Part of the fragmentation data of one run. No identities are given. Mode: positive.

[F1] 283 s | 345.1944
93.0416=2.8
144.0581=3.8
145.0791=2.7
156.0601=2.6
172.0932=4.4
174.0701=3.7
198.1126=5.6
200.0909=2.8
212.1235=2.9
215.0542=2.9
233.0665=6.7
254.1754=6.2
261.0630=3.0
282.1714=10.1
284.0782=4.3
287.0671=2.9
299.0790=2.7
300.1849=16.6
301.1880=4.4
310.1689=4.3
312.0532=5.2
326.0901=2.6
327.1966=9.3
328.1809=9.3
329.0800=10.8
329.1841=3.7
330.0808=3.8
345.1956=100.0

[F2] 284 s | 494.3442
144.0791=5.3
184.0534=2.6
236.1338=100.0
237.1374=13.1
476.3324=14.1
477.3362=4.9
494.3438=59.4

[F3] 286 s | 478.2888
81.0393=5.9
83.0557=2.2
93.0412=2.7
95.0574=9.9
97.0734=3.0
107.0584=3.1
109.0746=5.8
119.0604=3.2
121.0761=2.8
123.0913=4.1
133.0771=3.7
135.0932=2.5
137.1093=2.5
147.0948=2.7
161.1103=2.4
163.1267=2.1
175.1289=2.1
263.2221=3.8
306.2680=6.0
337.2637=100.0
338.2669=25.0
339.2715=2.7
475.3839=2.6

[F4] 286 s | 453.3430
91.0258=0.6
105.0426=0.8
109.0753=0.6
161.1128=0.7
174.0715=0.9
177.0328=0.7
187.1043=7.5
188.1084=1.7
199.1062=1.1
201.1160=0.7
212.1146=5.2
213.1202=1.6
214.1266=0.6
224.1493=0.7
225.1248=0.7
226.1334=1.3
227.1378=5.0
228.1400=0.9
241.1531=0.7
282.2682=0.6
283.2032=1.1
296.2165=0.7
337.2129=0.6
355.2295=11.6
356.2331=3.3
406.2305=1.4
451.2619=0.9
453.3429=100.0

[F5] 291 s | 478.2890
81.0398=5.0
93.0419=2.1
95.0575=7.6
98.9570=3.9
107.0592=3.4
109.0743=5.6
121.0757=3.1
123.0926=3.4
133.0770=2.5
135.0929=3.0
147.0945=2.1
149.1105=2.3
154.9882=3.8
161.1124=2.3
173.0006=3.7
216.0457=2.7
263.2237=3.2
306.2678=23.7
307.2700=4.8
337.2642=100.0
338.2675=27.6
339.2720=3.5

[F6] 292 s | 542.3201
86.0672=5.3
104.0798=46.6
105.0829=3.2
116.0079=2.9
124.9750=2.3
134.0207=14.9
146.9590=23.7
184.0543=25.4
185.0565=2.0
337.2639=12.5
338.2686=3.1
439.2153=2.3
483.2441=100.0
484.2475=30.1
485.2498=4.1
542.3204=14.4

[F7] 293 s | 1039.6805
104.0799=28.5
134.0200=4.5
184.0546=24.3
288.2041=5.2
291.1839=5.4
313.1664=9.5
315.1847=5.7
335.1570=6.1
337.1692=7.1
337.2652=5.2
411.2170=4.2
446.2780=4.7
483.2393=9.2
502.3289=6.6
520.3380=100.0
521.3437=19.8
522.3482=6.1
542.3173=25.2
543.3250=11.0
551.2820=20.8
552.2851=10.6
653.3488=4.7
655.3900=5.3
671.3531=5.1
689.4049=4.8
723.4037=6.6
1036.6219=6.4
1039.6727=9.1

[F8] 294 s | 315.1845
117.0440=2.3
129.0455=3.1
131.0613=6.3
145.0422=7.1
147.0582=7.5
156.0002=2.6
157.0431=5.9
171.0601=13.2
173.0757=4.0
187.0928=86.6
188.0962=9.1
196.9818=27.2
197.9852=2.9
198.9796=9.3
199.0936=13.5
209.1151=5.6
211.9940=40.5
212.9975=4.5
213.1105=13.6
213.9914=14.1
214.1141=2.4
227.1273=6.5
269.1768=4.2
282.0766=100.0
283.0798=24.4
284.0741=32.0
285.0771=5.7
315.1849=10.1

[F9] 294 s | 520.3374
86.0673=5.0
104.0797=22.4
124.9747=5.3
184.0540=100.0
185.0568=7.4
337.2656=3.6
339.2798=3.7
431.2702=10.4
432.2749=2.9
502.3260=3.8
520.3369=14.6

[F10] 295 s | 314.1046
196.9816=50.0
197.9856=4.9
198.9794=14.7
211.9940=18.3
213.9910=5.6
282.0764=100.0
283.0797=11.8
284.0741=27.4
285.0778=2.1

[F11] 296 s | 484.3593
144.0782=5.4
236.1338=100.0
237.1364=12.0
466.3482=14.7
467.3525=6.4
481.2859=2.8
481.3421=2.2
482.3558=3.1
484.3600=80.8

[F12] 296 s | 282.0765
81.0411=6.5
86.0669=6.2
93.0411=5.9
95.0564=13.4
105.0435=6.2
107.0593=7.2
109.0731=6.3
112.9957=10.1
128.0354=4.1
145.0790=4.7
156.0001=8.1
157.9954=4.5
159.0594=5.4
159.0922=4.3
161.1110=7.3
165.0503=4.3
168.9797=5.8
184.0075=4.1
196.1024=4.4
196.9817=100.0
197.9825=7.1
198.9780=33.3
199.9863=3.8
211.9928=53.2
212.9987=4.3
213.9908=16.0
243.1200=7.8
282.0769=24.4

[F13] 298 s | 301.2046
117.0444=6.5
129.0452=4.6
131.0620=2.6
143.0623=4.4
145.0424=5.2
145.0785=3.9
147.0580=3.3
155.0637=7.0
157.0432=7.0
159.0591=6.2
159.0955=4.4
169.0804=2.9
171.0602=9.3
171.0967=2.7
172.0669=3.3
173.0756=6.0
185.0775=2.3
187.0926=100.0
188.0959=11.1
197.1147=2.3
199.0939=10.6
201.1090=3.1
205.1040=4.2
213.1101=13.5
214.1145=2.5
243.1595=3.6
283.1931=3.7
301.2047=20.8

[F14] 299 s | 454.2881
86.0669=2.5
95.0571=5.5
98.9557=2.4
109.0752=3.4
121.0767=2.0
132.0771=2.7
147.0218=7.0
154.9896=6.8
236.1350=2.3
239.2199=2.8
271.1541=4.0
282.2665=15.4
283.2689=4.6
313.2627=100.0
314.2665=25.5
315.2681=2.0
337.2632=8.7
408.2446=2.5

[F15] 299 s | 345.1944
81.0390=5.0
91.0267=7.0
105.0418=3.8
107.0590=4.7
109.0751=8.1
121.0765=7.4
123.0546=3.7
125.0705=4.2
133.0780=8.5
135.0930=5.0
143.0604=5.9
149.0743=4.9
159.0952=4.7
161.1103=6.0
167.0835=3.9
173.1094=3.6
187.0941=4.1
195.0992=3.5
205.0990=3.8
209.0959=5.1
223.0469=6.2
241.0554=6.2
257.0902=4.0
259.0700=5.9
283.1916=10.6
327.0709=8.9
343.2147=55.3
345.1941=100.0

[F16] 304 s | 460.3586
144.0791=5.4
236.1339=100.0
237.1372=13.0
299.2471=2.9
442.3478=16.9
443.3510=5.4
460.3588=75.0

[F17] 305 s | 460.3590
144.0795=5.6
236.1341=100.0
237.1369=13.1
299.2471=2.9
442.3476=15.1
443.3515=4.2
460.3586=64.2

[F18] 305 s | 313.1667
91.0252=22.5
93.0410=14.9
95.0577=17.3
105.0412=15.5
107.0586=18.0
117.0445=13.8
119.0618=16.1
123.0561=23.8
129.0469=22.4
135.0917=12.8
143.0608=15.0
145.0793=17.9
147.0572=17.3
147.0941=24.1
163.0871=15.7
165.1062=19.9
185.0789=36.5
187.0917=28.1
189.0733=12.4
191.0522=14.2
195.0995=15.0
196.9820=21.8
197.0796=12.4
211.0963=17.9
282.0746=18.7
285.1729=26.9
291.1808=13.9
313.1664=100.0

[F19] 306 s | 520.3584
184.0543=6.1
417.2917=15.7
418.2950=4.8
433.2870=100.0
434.2910=30.8
435.2937=4.2
461.2832=3.2
520.3581=19.5

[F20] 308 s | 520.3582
104.0799=3.1
184.0542=13.5
417.2912=15.8
418.2939=5.0
433.2870=100.0
434.2904=30.2
435.2931=4.4
461.2828=3.1
520.3578=19.2

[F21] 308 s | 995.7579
184.0550=28.4
291.1841=9.8
299.1879=8.8
303.1418=9.0
315.1828=9.4
343.2161=18.2
349.2235=24.0
350.2268=10.2
377.3113=10.4
433.2855=19.5
465.2909=11.4
498.3761=84.5
499.3786=29.3
520.3598=100.0
521.3622=32.3
522.3621=7.7
553.2999=46.8
554.3003=10.4
665.4010=7.5
666.4000=9.1
667.3783=8.5
667.4689=9.0
669.3785=14.6
671.3898=13.7
673.4080=21.2
674.4166=10.1
675.4220=10.6
993.5447=8.8

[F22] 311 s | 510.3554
149.1102=3.4
157.0796=21.4
158.0828=3.6
159.0954=22.5
160.0988=3.3
171.0962=5.5
197.1139=2.3
251.1647=2.3
253.1812=4.8
377.3126=100.0
378.3161=34.1
379.3206=3.9

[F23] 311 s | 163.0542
77.0082=36.4
91.0247=3.4
95.0214=23.1
103.0271=5.7
105.0075=100.0
105.0427=6.7
106.0092=4.6
131.0262=3.3
146.0493=2.2

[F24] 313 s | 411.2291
72.0498=4.3
95.0568=4.8
105.0435=4.6
109.0747=4.8
118.0607=8.1
119.0596=11.5
133.0763=4.2
139.0910=6.8
145.0793=7.7
147.0931=5.9
154.9843=5.4
159.0956=4.3
165.1043=8.2
167.1253=5.2
181.1025=11.7
197.1152=4.8
209.1135=4.5
241.1425=4.4
249.2066=11.5
251.1658=5.1
265.2047=4.5
277.2043=6.3
313.2634=5.0
365.2210=7.9
391.2922=7.7
408.3061=5.8
409.3075=6.6
411.2274=100.0

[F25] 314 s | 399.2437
83.0563=19.6
98.9565=52.5
101.0688=35.5
102.0704=6.0
105.0066=10.0
105.0434=3.1
109.0753=3.5
124.9750=19.3
142.9877=45.4
145.0422=2.7
147.0910=4.9
157.0785=3.4
159.0941=6.0
163.0543=8.0
181.0819=3.3
183.0960=3.3
185.1116=3.4
197.1130=3.3
199.0551=100.0
200.0577=8.5
236.1356=6.7
237.1430=2.9
243.0844=3.7
299.1516=14.6
333.2360=3.6
397.2440=3.4
397.2776=3.0
397.3424=2.9

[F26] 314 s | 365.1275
109.0746=5.4
131.0602=6.6
145.0786=6.3
155.0627=6.8
157.0793=9.3
159.0943=5.4
169.0801=5.5
181.0809=8.4
183.0976=7.0
193.0832=9.0
195.0985=9.3
197.1143=5.4
199.0941=7.1
209.1151=6.8
214.1174=7.8
221.1158=5.7
223.1334=10.7
224.1396=12.8
225.1118=7.6
225.1481=8.7
226.1538=5.8
241.1444=5.8
249.1487=8.8
253.1439=30.1
267.1615=22.7
268.1684=100.0
269.1710=18.5
365.1268=45.6

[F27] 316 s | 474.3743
144.0789=5.5
236.1339=100.0
237.1373=12.6
313.2632=2.6
456.3633=20.1
457.3669=6.8
474.3747=90.7

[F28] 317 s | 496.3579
236.1343=3.7
393.2903=14.2
394.2940=4.2
409.2861=100.0
410.2899=26.7
411.2924=3.9
496.3575=16.6

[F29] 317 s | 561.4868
81.0400=7.2
83.0559=10.6
95.0570=18.5
97.0735=7.6
105.0417=7.5
107.0592=8.7
109.0736=10.2
121.0757=9.3
128.0824=7.6
133.0781=12.3
135.0927=14.0
149.1096=8.7
159.0969=7.5
163.0911=7.9
163.1274=7.6
171.0967=7.4
173.1146=10.6
195.1202=9.5
293.2380=7.6
307.2539=15.5
321.2688=8.0
419.3798=11.9
433.4004=9.5
435.3390=8.4
449.3586=12.3
543.4751=8.0
559.3587=10.4
561.4868=100.0

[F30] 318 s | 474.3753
144.0788=5.6
236.1340=100.0
237.1373=11.9
313.2635=2.6
456.3637=14.1
457.3669=4.5
474.3748=65.9

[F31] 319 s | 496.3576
144.0790=4.1
162.0927=2.4
236.1339=100.0
237.1378=5.4
339.2810=2.1
393.2904=12.4
394.2931=2.4
409.2857=76.9
410.2894=17.6
411.2920=2.6
480.3641=4.5
482.3794=8.9
496.3564=12.6

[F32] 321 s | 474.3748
144.0781=5.7
236.1339=100.0
237.1385=11.8
313.2627=3.0
456.3638=14.6
457.3669=5.0
472.3709=2.3
474.3750=77.4

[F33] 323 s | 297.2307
67.0224=2.8
79.0236=3.6
81.0398=11.2
93.0415=5.3
95.0572=24.2
97.0732=3.3
107.0583=3.7
109.0747=12.8
113.0338=4.1
121.0758=6.5
123.0923=2.1
127.0501=2.8
135.0929=5.0
141.1044=4.2
151.1265=3.1
169.1380=32.7
170.1421=2.9
183.1185=100.0
184.1224=8.7
251.2221=12.3

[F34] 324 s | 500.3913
144.0788=6.8
236.1339=100.0
237.1369=12.4
238.1128=2.5
339.2795=2.1
482.3798=16.5
483.3817=5.1
498.3753=8.9
500.3911=79.0

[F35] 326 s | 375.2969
69.0386=9.2
83.0556=8.1
155.0640=10.7
157.0800=42.5
169.0796=8.1
181.0825=9.1
182.0897=8.2
183.0977=9.8
193.0821=10.1
195.0978=33.3
197.1154=15.1
207.0995=18.8
208.1068=16.1
209.1152=35.0
210.1197=14.2
211.1314=17.5
221.1147=17.3
222.1242=11.0
223.1313=28.4
234.1250=18.8
235.1329=62.9
236.1372=13.7
249.1498=81.4
250.1563=80.9
251.1631=41.5
252.1669=8.7
358.2675=8.5
375.2968=100.0

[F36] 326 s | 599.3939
97.0371=21.1
107.0221=35.8
121.0757=39.0
135.0922=26.3
145.0791=47.5
149.0731=28.1
151.0895=100.0
155.0637=28.9
163.0911=57.8
165.1063=39.1
173.0756=94.8
173.1118=19.7
174.0777=18.6
181.1013=28.6
191.0873=52.3
193.1021=20.4
209.1000=66.1
291.1836=64.0
292.1839=18.1
297.1707=23.1
319.1798=26.1
329.2375=16.5
357.2333=44.8
375.2447=67.6
376.2476=19.9
581.3240=18.3
596.3843=33.8
597.3846=25.6

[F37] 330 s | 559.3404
207.0990=52.0
217.0841=80.5
221.1149=56.6
231.1003=97.8
233.1173=82.7
235.0989=51.9
243.1028=72.9
245.1180=81.1
249.1125=77.5
257.1213=70.8
259.1342=99.4
261.1146=60.1
271.1360=57.5
273.1120=100.0
273.1493=64.2
287.1296=96.6
299.1306=72.9
315.1626=79.4
317.1805=53.2
329.1807=52.6
341.1799=78.9
345.1764=68.9
347.1881=63.5
383.1926=68.7
387.1876=63.3
397.2112=51.5
541.3322=76.2
559.3398=75.7

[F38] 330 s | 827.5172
184.0540=19.7
379.2372=3.4
409.3042=3.1
425.2456=100.0
426.2494=24.8
427.2510=4.2
467.3098=7.4
743.5090=3.7
825.5612=4.7

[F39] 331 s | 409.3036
105.0422=41.5
121.0758=43.9
133.0771=52.7
145.0785=89.1
147.0939=75.9
157.0797=100.0
159.0947=56.5
169.0804=51.5
171.0965=78.2
173.0767=54.6
183.0971=74.3
185.1138=49.3
195.0990=55.2
197.1141=82.9
199.1307=44.6
209.1162=55.1
211.1301=45.6
223.1323=70.8
237.1481=59.7
238.1553=44.9
239.1628=53.9
247.1327=46.2
249.1490=43.5
267.1599=47.4
363.2967=48.1
381.3076=39.6
391.2913=87.0
409.3034=89.3

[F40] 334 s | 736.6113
144.0791=2.1
162.0911=1.0
217.0904=0.8
236.1344=12.5
237.1392=0.9
277.2017=0.8
321.2278=1.1
439.2730=1.0
456.3649=6.0
457.3681=1.7
465.2928=3.2
474.3753=37.3
475.3802=11.5
476.3820=1.9
480.3648=3.7
481.3680=1.6
498.3759=14.1
499.3795=4.3
500.3828=1.2
599.4981=0.8
650.4286=0.8
733.4322=1.0
733.4838=1.1
734.4379=1.0
734.4663=1.0
736.6113=100.0

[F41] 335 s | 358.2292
149.0744=3.9
186.0723=2.1
187.0797=1.6
187.1153=1.7
191.1116=11.6
192.1177=3.6
198.1092=1.7
204.1213=3.6
214.1044=2.4
215.1140=4.5
216.1210=12.0
217.1266=5.4
218.1357=2.9
228.1223=13.3
229.1288=5.2
230.1364=3.2
242.1392=13.2
243.1472=13.1
244.1169=4.7
244.1499=3.0
256.1551=1.4
312.2213=11.8
313.2256=2.3
322.2053=3.3
340.2180=59.6
341.2214=13.1
342.2253=2.3
358.2291=100.0

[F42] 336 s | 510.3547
149.1106=3.6
157.0796=22.5
158.0834=3.2
159.0955=24.2
160.0995=3.1
171.0965=6.5
197.1143=2.6
251.1655=2.2
253.1803=5.0
377.3126=100.0
378.3159=34.6
379.3185=4.4
467.3085=8.0
468.3104=2.0

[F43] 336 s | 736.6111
144.0790=2.3
162.0929=0.9
236.1338=10.9
237.1366=1.3
456.3649=5.9
457.3662=2.1
474.3749=35.8
475.3790=11.1
476.3834=2.2
480.3655=3.6
481.3664=1.7
498.3763=14.3
499.3795=5.2
500.3872=0.8
599.5023=1.0
690.5020=1.0
736.6106=100.0

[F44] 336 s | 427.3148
83.0557=38.6
95.0564=38.8
105.0421=76.4
107.0580=48.0
119.0605=49.4
121.0776=43.3
131.0615=46.7
133.0772=53.0
135.0930=50.2
143.0621=43.6
145.0789=91.9
147.0941=100.0
157.0789=61.7
159.0960=40.9
173.0750=95.2
185.1125=48.4
191.0873=57.7
197.1118=43.1
223.1337=43.3
227.1277=39.0
236.1354=43.6
239.1293=38.6
267.1581=65.3
285.1722=55.3
391.2925=58.5
409.3049=76.1
410.2986=42.7
427.3123=79.0

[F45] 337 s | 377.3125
83.0555=5.0
135.0925=8.5
142.0539=11.1
143.0587=5.2
149.1102=7.3
155.0640=6.6
157.0796=100.0
158.0824=21.2
159.0954=49.0
171.0964=7.3
183.0966=6.2
195.0977=11.4
197.1142=11.8
209.1148=13.1
211.1314=6.0
234.1253=5.1
235.1308=14.5
236.1362=8.3
237.1465=7.0
249.1496=27.4
250.1557=15.5
251.1642=17.5
253.1787=6.9
314.1991=7.1
315.2031=15.2
375.2285=13.4
375.2956=18.2
377.3121=49.5

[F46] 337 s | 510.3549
135.0933=2.0
149.1099=4.4
157.0798=26.8
158.0822=4.4
159.0954=27.1
160.0992=3.8
171.0969=6.0
197.1146=2.9
236.1350=2.3
251.1644=2.1
253.1806=5.0
377.3125=100.0
378.3159=34.0
379.3200=4.6
467.3109=2.2

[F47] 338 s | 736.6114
144.0795=1.7
162.0916=0.9
163.0909=0.8
236.1342=9.3
237.1367=0.7
425.2094=0.7
456.3640=4.9
457.3658=0.7
474.3749=35.0
475.3783=9.7
476.3793=1.9
480.3640=3.9
481.3657=1.3
498.3775=11.9
499.3797=4.5
500.3828=0.8
599.5021=1.4
707.4543=0.7
734.5067=1.1
736.6115=100.0

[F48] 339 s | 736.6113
144.0792=2.1
162.0915=0.8
236.1341=13.0
237.1374=1.1
333.2275=0.7
365.1850=1.2
374.2643=0.9
425.2083=17.9
426.2133=3.7
427.2132=0.9
456.3644=5.6
457.3686=1.1
474.3747=34.4
475.3792=11.8
476.3837=1.6
480.3653=3.8
481.3675=1.5
498.3747=12.9
499.3811=4.3
599.5013=1.1
690.4979=0.8
736.6108=100.0

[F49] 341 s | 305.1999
79.0239=14.1
91.0242=19.8
93.0416=10.9
95.0569=10.8
105.0432=25.2
107.0223=15.8
117.0434=23.0
119.0248=20.1
119.0593=15.0
121.0394=11.0
129.0463=11.1
131.0611=20.1
133.0407=39.1
134.0480=21.4
143.0647=11.0
145.0775=12.3
147.0577=53.3
161.0752=29.8
162.0816=14.6
173.0767=10.3
175.0916=32.6
203.1275=16.3
231.1225=18.7
245.1748=15.5
263.1497=57.1
273.1720=100.0
274.1749=15.0
305.2003=74.7

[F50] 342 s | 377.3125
69.0381=6.2
81.0403=6.1
93.0412=5.4
95.0574=5.0
107.0588=8.0
109.0742=5.4
121.0757=5.0
142.0545=9.0
143.0617=5.9
149.1097=10.6
155.0633=7.3
157.0794=100.0
158.0827=12.5
159.0951=58.8
160.0987=7.8
171.0965=11.6
183.0976=9.9
185.1126=5.5
197.1143=10.2
199.1295=7.5
209.1157=4.9
211.1306=9.3
225.1476=7.4
237.1479=9.5
251.1648=18.1
252.1717=21.3
253.1797=12.7
377.3123=72.3

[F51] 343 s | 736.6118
144.0790=1.6
162.0914=0.9
236.1342=11.0
237.1381=1.4
377.3134=1.1
456.3633=5.6
457.3687=1.5
474.3751=35.3
475.3796=11.3
476.3818=1.8
480.3648=4.3
481.3662=1.3
498.3770=13.8
499.3787=4.7
500.3816=0.7
736.6116=100.0

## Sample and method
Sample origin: Craterellus tubaeformis
MS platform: impact HD
Study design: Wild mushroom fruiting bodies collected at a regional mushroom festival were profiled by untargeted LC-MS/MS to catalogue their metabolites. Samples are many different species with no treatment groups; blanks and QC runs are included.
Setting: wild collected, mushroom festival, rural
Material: mushroom fruiting body tissue
Extract: methanol
Data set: Mount Pisgah Mushrooms 2019 Samples
Accession: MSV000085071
